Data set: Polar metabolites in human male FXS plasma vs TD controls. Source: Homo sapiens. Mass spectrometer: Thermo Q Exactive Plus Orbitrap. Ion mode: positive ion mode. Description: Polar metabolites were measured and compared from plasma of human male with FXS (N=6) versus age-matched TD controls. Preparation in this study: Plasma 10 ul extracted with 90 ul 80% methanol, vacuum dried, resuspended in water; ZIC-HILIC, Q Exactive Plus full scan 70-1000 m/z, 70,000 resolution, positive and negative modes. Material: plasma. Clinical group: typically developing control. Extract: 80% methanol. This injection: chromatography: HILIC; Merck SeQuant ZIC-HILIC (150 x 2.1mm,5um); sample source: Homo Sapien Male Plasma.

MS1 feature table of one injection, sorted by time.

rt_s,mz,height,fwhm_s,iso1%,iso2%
480,282.202,1.0e5,27,-,-
480,168.032,1.0e5,7,-,-
482,281.029,4.4e5,11,-,-
482,229.129,3.3e5,13,-,-
482,391.101,2.8e5,11,-,-
482,290.075,2.0e5,10,-,-
482,181.028,2.0e5,23,-,-
482,130.062,1.8e5,18,-,-
482,361.165,1.7e5,9,-,-
482,172.045,1.6e5,6,-,-
482,315.107,1.2e5,13,-,-
482,200.058,1.1e5,16,-,-
483,165.051,4.2e5,20,-,-
483,220.557,2.9e5,11,-,-
483,267.155,2.6e5,13,-,-
483,151.039,2.5e5,7,-,-
483,348.070,2.3e5,14,-,-
483,232.040,2.2e5,21,-,-
483,216.066,2.1e5,10,-,-
483,107.061,2.0e5,50,-,-
483,231.181,1.0e5,40,-,-
483,331.044,1.0e5,10,-,-
483,172.097,1.0e5,7,-,-
485,345.060,4.2e5,10,-,-
485,162.076,4.1e5,38,-,-
485,965.378,4.0e5,10,-,-
485,264.191,3.6e5,36,-,-
485,144.065,3.2e5,60,-,-
485,358.218,3.0e5,30,-,-
485,307.113,2.9e5,13,-,-
485,965.154,2.7e5,9,211,-
485,180.086,2.5e5,36,-,-
485,147.067,2.5e5,18,-,-
485,340.153,2.1e5,11,-,-
485,209.149,1.6e5,24,-,-
485,249.144,1.6e5,36,-,-
485,131.081,1.4e5,40,-,-
485,228.232,1.4e5,74,-,-
485,195.133,1.2e5,13,-,-
485,120.091,8.4e4,18,-,-
